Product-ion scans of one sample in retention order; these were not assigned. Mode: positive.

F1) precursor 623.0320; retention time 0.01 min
623.0309 930
558.0159 406
541.0060 125
540.0066 999
477.9896 512
475.9913 232
457.9841 73
455.9861 86
415.9692 193
413.9753 155
394.9781 79
393.9715 255
353.9571 64
351.9602 82
349.9641 74
331.9528 94
290.9264 73
125.9902 84

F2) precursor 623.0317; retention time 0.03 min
623.0320 937
559.0190 87
558.0157 427
541.0066 180
540.0065 999
477.9888 237
475.9946 213
457.9883 143
455.9896 307
415.9736 132
413.9753 107
395.9652 129
393.9688 189
351.9565 101
331.9551 97
287.9443 73
146.0017 69
125.9909 79

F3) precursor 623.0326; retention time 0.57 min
623.0327 999
602.0282 79
559.0198 108
558.0189 323
541.0087 206
540.0070 715
477.9900 435
475.9934 196
455.9878 179
415.9714 115
413.9767 172
395.9653 88
393.9695 283
373.9619 182
351.9633 105
331.9506 100
309.9476 73
290.9276 129

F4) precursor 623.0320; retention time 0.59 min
623.0333 874
558.0160 255
541.0090 103
540.0071 999
477.9915 337
475.9934 251
457.9855 88
455.9925 126
416.9668 71
415.9708 124
413.9795 104
395.9678 70
393.9681 152
353.9528 103
331.9549 142
289.9445 103
248.9815 76
247.9338 72

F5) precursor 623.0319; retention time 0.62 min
623.0312 999
558.0177 264
541.0084 135
540.0068 865
477.9877 390
475.9930 235
457.9851 73
455.9873 145
415.9710 181
414.9724 71
413.9783 117
393.9715 168
353.9526 91
351.9617 71
333.9480 88
331.9546 101
289.9433 84
267.9404 62

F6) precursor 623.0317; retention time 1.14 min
623.0303 999
558.0153 257
541.0036 128
540.0067 768
477.9902 313
475.9954 151
455.9859 151
415.9712 103
413.9760 117
411.9788 66
393.9671 102
373.9651 58
353.9537 77
351.9620 66
331.9552 54
289.9433 102
287.9447 104
204.9708 52

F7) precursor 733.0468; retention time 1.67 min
645.8197 73
645.1278 95
644.0110 999
631.4623 122
624.7019 88
622.0267 138
610.7496 79
592.8046 69
573.6740 65
563.9266 105
556.8068 88
553.9445 77
548.9356 67
521.7458 69
513.7714 65
432.1275 137
396.8605 77
115.0337 92

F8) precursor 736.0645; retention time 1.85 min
702.5695 122
648.4344 127
645.0153 124
644.0089 999
643.9270 88
627.7167 104
614.7899 115
579.0145 95
578.8519 86
568.8328 90
532.7236 113
478.1702 88
418.9158 129
413.2512 115
377.0251 120
367.1285 122
208.0450 120
115.0383 276

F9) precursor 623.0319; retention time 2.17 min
623.0328 999
558.0190 176
541.0094 100
540.0068 825
478.9803 61
477.9884 360
475.9926 134
455.9851 124
415.9749 65
413.9764 66
395.9674 77
393.9688 202
354.9413 61
333.9492 74
331.9547 200
290.9258 80
274.9303 58
248.9765 69

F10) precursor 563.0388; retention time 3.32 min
363.0125 44
344.9996 42
308.9769 47
295.0095 92
294.0157 143
293.0129 999
271.0290 72
156.0094 109

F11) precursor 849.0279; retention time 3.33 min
808.0011 205
707.9599 121
626.9354 106
601.0093 113
598.0117 250
597.0120 217
579.0029 217
574.9561 102
345.0075 107
315.0343 113
314.9884 248
311.9967 119
310.9864 256
308.9866 999
293.0143 356
273.0243 203
271.0287 280
156.0087 117

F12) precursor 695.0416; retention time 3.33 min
598.9957 85
598.0168 120
597.3975 70
597.0135 365
594.9801 84
581.0029 110
579.9924 68
579.0013 243
461.9998 68
401.0316 73
398.4743 67
369.9757 87
273.0276 166
272.0282 134
271.0298 999
156.0311 91
156.0099 257
116.0276 78

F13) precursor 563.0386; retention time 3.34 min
363.0072 44
296.0121 46
295.0092 133
294.0175 166
293.0128 999
156.0115 59
108.0442 44

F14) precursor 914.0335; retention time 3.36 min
782.9664 74
747.0109 71
644.0117 122
620.9915 91
426.0295 74
336.0276 87
314.9915 95
312.9981 91
294.1346 77
294.0158 219
293.0140 999
249.1120 85
206.9397 82
200.2431 71
199.9535 93
181.0816 70
161.1756 89
146.9956 82

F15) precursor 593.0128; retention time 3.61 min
310.0033 75
309.0002 373
308.0051 190
307.0023 999

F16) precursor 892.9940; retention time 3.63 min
646.9769 139
630.9733 168
627.9949 187
626.9915 499
624.9918 999
608.9772 288
606.9771 240
378.9969 147
376.9984 131
328.9830 477
308.9978 133
308.0045 301
307.0013 493
287.0341 182
286.0246 131
285.0184 448
162.0350 130
156.0081 209

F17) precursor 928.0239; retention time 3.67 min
924.0240 69
923.0239 54
833.9429 82
644.0986 99
644.0090 178
627.0944 60
626.9830 92
625.0010 82
606.9899 64
560.9003 71
490.9211 67
437.0177 54
330.9924 62
325.0129 68
309.9957 53
308.9946 289
308.0050 165
307.0017 999

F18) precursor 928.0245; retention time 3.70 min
926.0347 79
924.0486 86
924.0029 159
832.8762 90
696.2037 78
662.7988 81
645.0076 123
644.0135 162
625.1053 96
440.9582 118
330.9926 79
327.0227 76
308.9989 603
308.0061 186
307.2572 76
307.0030 999
211.1534 93
115.0298 83

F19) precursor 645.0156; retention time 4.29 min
455.9697 43
400.8710 43
374.0901 43
335.0586 132
334.0646 350
333.1376 57
333.0622 999
331.6621 48
311.0741 44
297.0091 40
266.8526 44
245.9129 47
115.0405 41

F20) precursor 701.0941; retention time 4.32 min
659.0934 47
391.0266 44
387.0374 49
385.0468 82
357.0401 59
356.0455 136
355.0443 999
335.0576 82
334.0672 89
333.0621 555

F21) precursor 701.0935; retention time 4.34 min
665.0988 42
385.0519 66
357.0370 45
356.0498 171
355.0422 999
335.0607 57
334.0627 68
333.0601 491

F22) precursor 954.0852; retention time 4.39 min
887.8889 91
831.0865 93
738.9155 89
725.8912 108
686.9710 89
681.0908 91
670.9501 81
647.9992 82
593.7248 101
351.1192 112
335.1063 101
334.2662 93
334.0634 233
333.1405 108
333.0614 999
312.0808 82
277.9975 79
122.8442 86

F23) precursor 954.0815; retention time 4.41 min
820.8830 86
796.0365 77
790.3427 166
761.9225 73
692.8295 96
643.9991 79
633.9329 96
599.7123 82
496.9872 72
396.2709 73
355.0427 79
351.0969 79
335.0630 212
334.0650 82
333.0615 999
318.3560 77
211.0319 96
92.8587 94

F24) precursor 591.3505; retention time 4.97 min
279.1930 174
278.1904 999
234.1349 49
233.1317 191
191.0815 53
117.0688 47

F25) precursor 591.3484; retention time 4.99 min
280.1952 76
279.1933 311
278.2403 46
278.1897 999
234.1351 92
233.1305 208
205.0966 46
105.0677 71
91.0539 70

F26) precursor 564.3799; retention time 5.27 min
564.3797 999
556.3618 304
550.7540 304
544.9751 350
525.0344 237
471.1198 227
456.3132 299
449.1187 278
405.9173 221
389.9844 232
375.9568 232
341.7694 288
309.1031 278
250.0636 293
196.9208 242
192.9685 288
172.9990 417
164.0680 227

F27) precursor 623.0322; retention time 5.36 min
623.0321 810
558.0159 673
541.0070 187
540.0074 999
494.0127 99
478.9846 89
477.9880 434
475.9929 209
455.9881 207
415.9721 125
413.9754 119
393.9722 371
391.9744 94
351.9590 110
333.9510 104
331.9561 87
287.9498 85
245.9362 96

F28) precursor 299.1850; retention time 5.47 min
286.1060 97
270.1058 61
269.0978 334
268.0967 999
240.1004 43
213.1098 59
212.1059 442
185.1160 52
184.1111 351

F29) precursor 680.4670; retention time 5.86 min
680.4641 999
677.3043 225
644.3262 211
579.8907 307
496.9919 202
489.0162 229
474.6907 202
440.1654 215
411.3181 220
396.8373 229
384.8238 202
373.0372 188
336.1120 312
278.8735 248
215.0127 261
172.1034 197
137.0543 206
80.9498 326

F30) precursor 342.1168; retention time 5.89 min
342.1143 157
334.0930 78
333.1143 261
328.0998 134
319.0972 86
316.0919 96
314.0907 111
305.0747 66
298.0307 60
294.1081 61
276.0900 190
272.1031 63
269.0996 184
268.0961 999
256.0954 65
212.1105 62
166.0653 59
123.1176 59

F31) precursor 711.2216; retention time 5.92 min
711.2159 109
439.1141 48
418.1052 45
417.1045 276
416.1008 999
399.0922 262
398.1460 45
398.0898 899
398.0090 42
338.1229 54
337.1235 173
336.1797 42
336.1200 344
314.1402 53
286.1033 42
268.0972 139

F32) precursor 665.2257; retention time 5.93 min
355.0932 62
354.0944 125
353.0947 190
352.0941 999
336.1205 133
230.1447 40
117.9930 44

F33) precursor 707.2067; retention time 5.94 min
600.5016 66
563.5167 57
416.0996 999
416.0162 77
415.0883 51
414.1371 54
408.0711 87
398.0899 527
397.8874 61
397.2176 51
390.0710 77
388.0639 74
337.1675 70
337.1217 148
336.1196 965
325.1131 55
316.1009 50
315.1435 50

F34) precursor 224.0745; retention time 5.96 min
213.1156 581
212.1072 951
207.1287 399
207.0544 327
190.0486 327
185.1204 317
184.1101 999
183.1071 264
179.0572 259
135.0371 269
130.9975 341
130.0640 360
114.9553 331
113.9679 370
106.0713 259
98.9751 293
84.9930 317
82.9781 322

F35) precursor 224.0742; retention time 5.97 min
212.9450 188
212.1079 830
201.0541 207
185.1164 188
184.1101 999
172.1166 179
135.0428 182
134.0063 172
131.9707 217
131.0474 185
131.0019 207
119.0881 169
116.0019 201
113.9641 214
107.0459 182
98.0182 284
98.0044 201
88.9282 169

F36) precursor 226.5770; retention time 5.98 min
213.1092 882
205.0652 659
200.0997 679
193.1176 553
190.9661 611
185.1134 999
184.1072 921
182.0915 650
180.0612 601
179.1421 601
153.0778 601
135.0208 611
128.0517 863
124.1609 640
115.0383 621
113.9629 727
97.9898 941
84.9946 960

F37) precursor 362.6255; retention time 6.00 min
346.1749 130
343.1192 140
342.1166 451
337.3332 146
333.1137 286
331.0862 140
328.1005 439
326.0895 132
320.1673 167
320.0997 142
319.0948 219
318.9945 134
314.0834 318
277.0867 186
269.0974 263
268.0952 999
243.1149 127
242.1271 157

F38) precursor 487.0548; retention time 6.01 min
416.1008 50
406.8867 42
388.1021 56
354.1300 62
353.6583 60
343.1226 144
342.1165 999
336.1190 53
333.1975 96
333.1104 457
328.0994 151
301.1097 43
211.9453 43

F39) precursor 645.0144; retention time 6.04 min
572.0331 41
545.9548 57
504.2148 43
437.1301 61
380.9611 44
369.7501 41
336.2318 51
336.1205 999
336.0168 43
314.1428 71
304.9025 56
294.9808 51
286.1018 48
269.1030 80
268.1302 56
268.0948 251
267.0571 55
122.0655 44

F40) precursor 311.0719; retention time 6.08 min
286.1032 175
268.1472 145
268.0970 999
267.0927 156
266.9011 120
254.1446 112
239.1269 94
212.1047 475
197.0840 154
196.1071 113
186.9900 122
184.1112 158
184.0725 113
182.0915 108
172.1137 97
157.1006 92
156.0832 105
150.8673 112

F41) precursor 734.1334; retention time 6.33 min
685.0762 131
659.1750 101
645.0070 203
644.1040 117
644.0081 999
640.9799 101
595.0677 157
593.5944 101
591.5184 101
581.9556 99
559.2869 103
494.7298 97
378.8301 99
283.8416 97
191.0459 105
167.0196 119
123.0559 115
117.0887 173

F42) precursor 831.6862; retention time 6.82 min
831.6977 107
788.0478 107
671.6561 105
650.8618 145
631.0285 134
514.5021 153
486.9784 119
486.8512 122
439.0274 105
306.7798 100
211.0921 117
186.0779 145
184.0718 999
148.9228 145
140.9612 119
127.1289 107
115.9570 105
98.9810 122

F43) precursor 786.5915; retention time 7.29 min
786.5903 179
724.5030 117
648.4305 111
643.4843 98
643.1716 117
501.0110 94
417.7456 105
402.9515 94
381.0120 107
338.9387 124
228.9221 109
225.8765 105
217.1489 149
184.0736 999
179.8215 122
141.1597 126
123.1141 124
86.0943 173

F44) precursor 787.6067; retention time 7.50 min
751.6208 152
730.8065 121
704.9964 107
606.5640 146
507.0895 107
462.0046 109
429.1212 107
385.1829 152
380.7752 105
323.1377 162
294.8309 143
204.9658 105
204.8349 112
193.0875 105
184.1011 123
184.0721 999
84.0518 143
82.9419 132

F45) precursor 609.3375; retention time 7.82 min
609.3406 999
606.5524 75
591.4703 78
547.1308 66
518.0752 72
353.6795 93
344.8821 69
338.1740 80
332.1510 92
316.7728 97
312.1443 93
290.9354 69
281.2455 75
267.0150 65
256.0403 66
172.0930 80
123.1155 68
121.0618 63

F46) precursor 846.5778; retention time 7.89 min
846.5779 221
808.9846 144
661.6014 164
629.0836 141
623.3182 112
579.5134 124
553.4034 107
455.3252 117
337.2319 131
281.2525 124
256.9608 121
203.1309 250
185.0789 213
184.0723 999
139.0562 119
121.1013 196
88.0476 198
87.0426 305

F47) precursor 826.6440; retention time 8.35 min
767.5607 212
689.6399 249
641.2819 122
632.6726 116
618.6261 96
520.2491 111
491.1284 100
345.1257 100
264.2691 160
260.8177 120
222.8748 107
204.0892 142
185.0738 131
184.1023 146
184.0713 999
162.9978 101
160.9234 101
146.9803 181

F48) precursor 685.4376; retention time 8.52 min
685.4297 999
665.4522 162
623.2824 119
547.4701 126
521.4468 142
441.2920 160
379.9607 121
354.2705 233
353.2653 192
352.0102 155
321.2498 123
297.2316 133
196.0654 117
185.0786 137
183.2065 137
133.0829 140
90.9776 114
89.0614 174

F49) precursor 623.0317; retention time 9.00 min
623.0305 999
558.0159 362
541.0089 128
540.0043 883
477.9876 452
475.9907 204
455.9890 196
415.9722 146
413.9807 188
393.9646 242
351.9621 120
311.9445 120
289.9421 174
282.2791 130
265.2680 122
264.2675 257
252.2655 161
204.9715 125

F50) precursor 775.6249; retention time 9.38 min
773.5925 193
771.2740 117
703.1443 117
605.6370 121
593.5556 115
591.6248 150
500.9215 115
418.7086 117
383.1954 154
295.2984 113
264.2685 209
219.1688 113
185.0813 259
184.0706 999
146.9836 111
123.0007 142
86.0961 123
67.9159 135

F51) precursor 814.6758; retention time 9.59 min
634.6184 60
618.6157 67
617.5961 47
616.6024 119
577.5305 49
567.6723 43
370.3649 96
285.8111 62
265.2725 98
264.2677 128
208.0001 53
185.0741 129
184.0733 999
141.9306 41

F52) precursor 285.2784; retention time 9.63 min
214.0840 149
202.0874 151
200.1056 147
188.0938 121
188.0669 291
187.0561 121
186.0558 598
184.0742 121
175.0973 190
175.0621 999
161.1001 119
147.0716 126
146.0602 238
131.0681 115
125.0909 115
117.0622 158
108.0480 167
95.0845 209

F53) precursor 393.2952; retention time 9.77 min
393.2943 70
391.2101 73
356.1959 62
251.0422 79
249.1026 112
221.0533 70
184.0739 76
156.8391 78
151.1214 78
150.0269 270
149.0230 999
125.0063 76
124.1232 118
121.0260 243
96.0405 68
89.0914 151
82.9436 100

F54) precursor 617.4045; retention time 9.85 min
615.5812 999
557.5076 426
537.0557 363
452.2974 391
415.9682 398
381.2878 349
325.8237 356
323.1917 447
299.1820 349
281.1325 384
264.2666 419
242.2856 454
233.1722 440
221.1424 363
206.1520 454
157.1259 370
145.1004 377
95.0865 419

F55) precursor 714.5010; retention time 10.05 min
714.5079 165
711.6161 152
578.5189 349
577.5206 999
576.5059 161
351.2171 152
305.1534 148
261.1677 190
235.1542 170
233.1743 311
203.1274 367
200.1159 181
188.9092 154
184.0733 148
175.1284 257
145.9999 170
117.0892 159
87.0422 232

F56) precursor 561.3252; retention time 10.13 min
561.3264 999
559.5140 458
559.3797 864
559.1225 179
558.4380 217
515.3258 130
459.3206 124
311.1652 148
310.3094 327
297.0432 117
284.8138 108
282.2787 164
242.2852 124
205.1194 130
179.0757 150
171.0385 141
143.1053 126
97.0974 122

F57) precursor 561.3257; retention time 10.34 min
561.3300 325
559.5208 323
559.3801 340
518.9953 119
515.3166 253
443.0824 138
347.1682 122
327.3372 301
310.3102 999
282.2795 733
281.2914 161
247.0526 128
234.0946 134
179.0629 128
143.0866 117
140.0379 130
135.1160 124
133.0833 140

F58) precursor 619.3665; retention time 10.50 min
619.3669 365
558.0175 575
541.0077 126
540.0056 999
477.9868 473
475.9852 186
456.9977 117
455.9845 127
415.9774 158
413.9778 146
395.2077 109
309.0790 108
291.9359 117
275.9633 112
264.2676 148
229.0635 102
193.7842 109
184.2117 106

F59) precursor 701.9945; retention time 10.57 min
661.0046 99
564.5052 202
563.5018 822
468.3073 90
329.1115 95
244.1674 112
229.1359 102
206.1385 119
200.1213 127
197.2254 112
185.0744 160
184.0721 999
167.0533 89
157.1199 165
99.0761 87
88.0439 87
87.0395 96
81.0734 104

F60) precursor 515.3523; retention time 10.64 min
515.3532 999
513.4114 117
513.3490 117
512.5012 191
485.3309 130
381.7962 164
373.2065 119
363.7811 122
286.9921 164
285.8146 125
267.2361 140
266.0675 138
265.0697 135
258.1027 135
257.2632 291
256.2560 125
217.1138 151
206.0916 170

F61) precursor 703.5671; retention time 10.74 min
703.5696 173
647.5587 90
605.5522 126
565.5055 110
564.5054 323
563.5013 377
368.9856 98
303.1899 98
297.2347 108
291.2198 152
287.1796 93
229.1352 103
206.1368 201
203.1225 110
200.1192 194
184.0729 999
177.1229 107
157.1236 155

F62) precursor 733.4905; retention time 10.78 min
733.4971 439
730.5361 244
730.5001 279
730.4543 174
589.5136 225
506.3244 193
480.2597 190
354.2257 241
264.1869 174
235.1592 190
233.1743 295
215.1645 230
201.0403 171
184.0727 999
177.1213 171
157.1229 163
115.0734 166
87.0469 190

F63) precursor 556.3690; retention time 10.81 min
554.5476 951
554.2917 793
429.0181 999
299.3157 872
287.1570 809
270.2765 729
268.0946 824
259.1127 824
243.0936 904
237.0108 777
218.0726 856
209.1908 713
208.1054 840
184.8799 936
166.0910 745
135.0001 936
117.0879 856
107.9653 856

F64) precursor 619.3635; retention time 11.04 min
619.3666 458
617.5767 209
560.0176 169
558.0135 450
541.0023 244
540.2341 166
540.0045 999
477.9868 370
476.0057 166
455.6771 174
415.9657 324
393.9774 228
371.9748 169
333.9506 193
264.2675 246
241.1234 153
228.9733 174
97.9967 158

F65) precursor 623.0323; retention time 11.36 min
623.0331 738
621.3801 244
620.3782 518
619.3521 317
558.0136 261
540.0998 251
540.0054 999
477.9896 561
475.9911 428
455.9910 448
415.9730 257
413.9766 374
371.9719 244
331.9514 234
291.9409 508
264.2731 324
118.0863 221
90.9780 391

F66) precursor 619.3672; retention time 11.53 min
619.3668 760
558.0090 999
541.0057 247
540.0000 275
500.2235 238
477.9859 378
457.0910 234
456.7638 230
393.9689 485
374.0363 234
331.7672 288
323.1519 263
291.0067 370
288.9350 321
264.2628 358
263.8412 263
245.9378 296
125.9840 255

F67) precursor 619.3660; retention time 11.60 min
619.3675 999
616.5698 203
558.0131 251
541.0038 170
540.0073 346
399.2889 139
392.1079 143
325.1422 137
310.9938 172
299.0822 143
291.9709 141
281.0125 135
264.2775 187
223.0918 151
218.9161 143
216.9236 160
213.1254 137
168.0053 201

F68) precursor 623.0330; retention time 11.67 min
623.0343 646
621.4169 221
620.3707 209
562.4563 145
558.0185 176
540.0063 999
528.9692 178
477.9908 634
476.0567 157
455.9862 430
415.9675 202
291.9335 209
287.9435 168
265.9510 145
264.2665 202
252.2663 168
151.1584 168
85.1049 192

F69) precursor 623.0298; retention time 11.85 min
623.0320 999
620.3756 199
619.5966 202
600.7413 182
558.4468 159
541.0040 189
540.0069 508
477.9865 214
455.9920 159
318.9316 164
289.9521 164
269.0070 174
264.9340 172
264.2639 287
252.2621 157
175.1290 169
107.9654 199
80.9482 164

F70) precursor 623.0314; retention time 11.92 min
623.0306 999
570.4371 222
558.0094 316
540.9840 361
540.0051 515
475.9863 347
456.0376 194
443.4790 185
413.9772 478
372.8607 182
353.9690 182
306.9367 182
299.0510 199
290.9405 216
284.2707 208
282.2833 177
269.9400 174
104.9971 185

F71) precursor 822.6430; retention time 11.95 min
822.6390 999
760.4702 113
757.5621 109
736.5032 107
736.4439 109
727.5911 131
671.4559 113
564.3857 109
519.2661 122
429.2942 107
421.2593 109
296.9955 120
198.9908 139
184.0741 139
174.0178 122
158.9601 109
157.1244 115
144.1107 126

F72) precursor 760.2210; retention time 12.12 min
503.1164 204
430.0817 210
429.0952 373
417.0353 185
415.0349 270
361.0311 362
360.0280 237
359.0275 362
341.0173 188
299.0574 694
297.1035 182
206.1432 182
200.1171 188
185.0790 242
184.0713 999
178.1250 218
147.0618 278
86.0944 193

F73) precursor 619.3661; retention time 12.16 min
619.3602 999
601.0327 269
585.3848 397
583.4793 297
558.0060 707
540.0065 538
500.9128 287
477.9887 315
455.9937 360
393.9737 406
331.9481 269
311.9512 297
290.9591 315
290.0037 265
213.1048 274
162.9903 301
144.9829 278
97.1052 292

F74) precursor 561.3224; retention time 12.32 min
561.3185 999
559.3809 573
516.3163 154
515.3234 309
425.2091 175
395.2346 139
372.2578 141
353.2380 160
338.1517 214
302.0350 139
286.9882 167
281.2911 230
269.9135 149
170.9665 167
158.9623 235
157.1180 173
139.0769 141
96.9230 152

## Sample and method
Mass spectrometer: maXis
Preparation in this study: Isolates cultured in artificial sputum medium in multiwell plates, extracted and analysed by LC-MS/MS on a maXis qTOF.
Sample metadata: run type: pooled QC
Dataset: CF Strains ASM Media
